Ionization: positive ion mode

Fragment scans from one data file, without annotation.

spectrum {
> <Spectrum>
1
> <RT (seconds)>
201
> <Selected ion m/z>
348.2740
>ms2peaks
348.274 = 100
}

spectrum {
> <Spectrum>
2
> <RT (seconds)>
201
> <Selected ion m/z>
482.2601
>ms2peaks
482.260 = 100
}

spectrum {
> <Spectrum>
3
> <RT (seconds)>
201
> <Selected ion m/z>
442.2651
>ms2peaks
442.265 = 100
}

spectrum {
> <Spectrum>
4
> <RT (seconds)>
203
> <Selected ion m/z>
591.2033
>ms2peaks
591.202 = 56
539.114 = 13
518.135 = 19
517.132 = 73
500.125 = 22
499.121 = 80
487.213 = 18
432.257 = 13
414.232 = 30
411.197 = 14
409.181 = 36
404.226 = 28
397.218 = 24
375.236 = 18
326.094 = 16
325.090 = 100
323.152 = 13
322.148 = 87
315.046 = 30
299.072 = 100
294.117 = 22
277.091 = 20
273.166 = 17
251.184 = 66
213.184 = 21
194.117 = 16
184.985 = 21
182.984 = 39
177.163 = 14
171.148 = 21
163.038 = 35
158.961 = 30
150.054 = 24
141.958 = 35
140.067 = 29
125.986 = 14
}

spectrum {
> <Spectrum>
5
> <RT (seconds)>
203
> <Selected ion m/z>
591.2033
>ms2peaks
591.205 = 100
451.763 = 4
396.187 = 7
396.139 = 83
395.132 = 11
381.116 = 11
367.138 = 10
189.052 = 22
162.987 = 4
96.864 = 7
96.859 = 4
59.012 = 4
}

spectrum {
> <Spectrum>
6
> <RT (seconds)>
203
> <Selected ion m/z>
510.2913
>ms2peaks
510.291 = 100
}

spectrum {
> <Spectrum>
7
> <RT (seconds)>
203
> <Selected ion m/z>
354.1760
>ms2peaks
354.176 = 100
}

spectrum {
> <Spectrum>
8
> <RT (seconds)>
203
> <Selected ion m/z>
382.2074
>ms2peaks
334.376 = 15
189.133 = 17
96.860 = 100
75.991 = 15
62.005 = 15
}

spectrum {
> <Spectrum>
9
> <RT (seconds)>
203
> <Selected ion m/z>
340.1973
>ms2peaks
340.197 = 100
}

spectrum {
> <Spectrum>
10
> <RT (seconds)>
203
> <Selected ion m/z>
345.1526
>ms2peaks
345.153 = 100
}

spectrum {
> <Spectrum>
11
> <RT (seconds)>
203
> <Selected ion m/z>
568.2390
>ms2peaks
568.239 = 100
}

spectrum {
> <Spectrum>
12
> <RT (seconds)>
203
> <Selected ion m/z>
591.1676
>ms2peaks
591.168 = 100
544.641 = 5
483.117 = 7
365.107 = 15
347.095 = 38
345.205 = 5
320.696 = 4
305.211 = 5
195.902 = 4
96.861 = 38
88.875 = 6
}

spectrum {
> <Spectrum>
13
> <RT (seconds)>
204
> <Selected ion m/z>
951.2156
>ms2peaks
951.216 = 100
}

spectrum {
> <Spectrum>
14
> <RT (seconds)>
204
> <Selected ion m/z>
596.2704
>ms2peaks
596.270 = 100
}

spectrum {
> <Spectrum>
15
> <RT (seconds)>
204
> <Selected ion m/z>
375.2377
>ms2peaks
375.238 = 100
}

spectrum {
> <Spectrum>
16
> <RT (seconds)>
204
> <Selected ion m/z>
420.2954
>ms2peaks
420.295 = 100
}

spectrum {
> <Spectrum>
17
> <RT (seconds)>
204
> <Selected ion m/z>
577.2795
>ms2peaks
577.280 = 100
}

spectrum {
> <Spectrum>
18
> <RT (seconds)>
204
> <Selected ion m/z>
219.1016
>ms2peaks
219.102 = 100
}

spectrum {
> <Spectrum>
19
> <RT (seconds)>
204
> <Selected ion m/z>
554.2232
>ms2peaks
554.223 = 100
}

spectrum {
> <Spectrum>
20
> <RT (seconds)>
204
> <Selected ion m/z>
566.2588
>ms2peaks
566.259 = 100
}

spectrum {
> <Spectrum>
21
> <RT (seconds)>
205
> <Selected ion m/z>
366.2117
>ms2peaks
366.212 = 100
}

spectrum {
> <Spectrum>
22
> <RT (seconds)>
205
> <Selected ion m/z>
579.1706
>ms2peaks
271.060 = 100
}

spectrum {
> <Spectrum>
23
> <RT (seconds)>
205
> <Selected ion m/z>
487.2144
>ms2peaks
487.214 = 100
472.428 = 2
461.687 = 2
355.170 = 2
335.094 = 4
325.197 = 2
307.919 = 2
96.862 = 3
94.044 = 2
71.992 = 2
}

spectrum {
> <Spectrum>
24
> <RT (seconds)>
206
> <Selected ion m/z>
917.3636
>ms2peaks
917.364 = 100
}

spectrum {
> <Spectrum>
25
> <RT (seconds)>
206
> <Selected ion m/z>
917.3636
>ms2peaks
760.292 = 13
728.382 = 4
728.265 = 59
566.216 = 21
534.190 = 6
471.260 = 3
401.135 = 13
400.128 = 14
387.120 = 11
369.108 = 100
368.100 = 24
347.124 = 6
341.114 = 22
325.118 = 7
317.684 = 3
315.097 = 15
295.109 = 4
168.963 = 3
96.860 = 18
80.919 = 4
75.021 = 3
}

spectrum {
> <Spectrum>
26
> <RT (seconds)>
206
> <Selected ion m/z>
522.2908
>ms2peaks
522.291 = 100
}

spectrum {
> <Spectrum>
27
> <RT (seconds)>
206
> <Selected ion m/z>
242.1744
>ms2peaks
242.174 = 100
}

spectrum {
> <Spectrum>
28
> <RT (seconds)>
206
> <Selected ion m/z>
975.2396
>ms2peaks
975.240 = 100
}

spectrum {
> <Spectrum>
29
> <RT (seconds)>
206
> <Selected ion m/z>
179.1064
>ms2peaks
179.106 = 10
177.163 = 4
177.054 = 100
171.149 = 3
164.041 = 3
163.038 = 32
158.961 = 3
156.042 = 2
149.060 = 3
147.044 = 2
146.081 = 3
141.958 = 5
135.117 = 2
135.044 = 2
127.039 = 13
}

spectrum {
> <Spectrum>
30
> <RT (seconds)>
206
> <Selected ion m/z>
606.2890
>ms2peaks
606.289 = 100
}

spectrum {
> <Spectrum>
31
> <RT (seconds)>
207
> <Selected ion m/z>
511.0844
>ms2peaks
511.084 = 11
508.135 = 4
507.133 = 14
506.129 = 54
504.113 = 6
492.113 = 11
488.082 = 7
479.083 = 7
477.122 = 3
476.118 = 12
474.103 = 9
420.295 = 10
397.219 = 7
375.237 = 8
310.063 = 4
309.060 = 21
296.048 = 4
295.045 = 27
243.178 = 6
242.175 = 44
219.101 = 6
213.185 = 10
198.120 = 12
197.117 = 100
195.174 = 9
195.065 = 12
182.985 = 5
181.049 = 5
178.058 = 4
177.164 = 19
177.054 = 43
163.039 = 20
147.084 = 3
146.081 = 52
141.959 = 5
130.086 = 5
}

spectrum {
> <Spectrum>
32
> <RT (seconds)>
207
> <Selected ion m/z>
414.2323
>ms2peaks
414.232 = 100
}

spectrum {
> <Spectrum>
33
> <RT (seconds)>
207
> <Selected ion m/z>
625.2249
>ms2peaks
625.225 = 100
}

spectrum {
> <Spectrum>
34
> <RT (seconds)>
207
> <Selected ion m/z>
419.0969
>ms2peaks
419.097 = 100
}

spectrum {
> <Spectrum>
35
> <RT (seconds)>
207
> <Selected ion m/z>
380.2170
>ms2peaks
380.217 = 27
374.144 = 4
357.142 = 16
354.175 = 11
336.163 = 8
335.160 = 45
320.162 = 6
310.201 = 9
309.060 = 4
297.225 = 6
296.222 = 40
296.186 = 4
295.044 = 11
294.206 = 10
283.210 = 7
282.206 = 39
280.190 = 10
243.178 = 4
242.175 = 31
225.148 = 4
198.120 = 11
197.117 = 100
194.117 = 4
182.985 = 9
182.081 = 16
179.106 = 4
177.054 = 11
171.149 = 5
164.070 = 8
163.039 = 10
158.961 = 4
147.044 = 4
144.102 = 7
141.958 = 8
130.086 = 5
127.039 = 7
}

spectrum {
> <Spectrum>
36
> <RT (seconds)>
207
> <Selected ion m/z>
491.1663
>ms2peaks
491.166 = 100
}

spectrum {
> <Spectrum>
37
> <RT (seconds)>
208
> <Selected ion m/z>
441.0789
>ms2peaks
441.079 = 100
}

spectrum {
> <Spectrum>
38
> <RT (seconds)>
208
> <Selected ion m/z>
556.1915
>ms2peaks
556.191 = 100
}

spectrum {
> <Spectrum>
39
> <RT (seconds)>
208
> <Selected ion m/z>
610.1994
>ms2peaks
610.199 = 100
}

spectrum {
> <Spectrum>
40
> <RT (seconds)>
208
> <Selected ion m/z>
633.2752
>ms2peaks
556.190 = 10
399.118 = 100
367.093 = 5
353.113 = 3
339.099 = 4
311.104 = 2
295.109 = 4
293.093 = 3
279.078 = 2
96.860 = 11
}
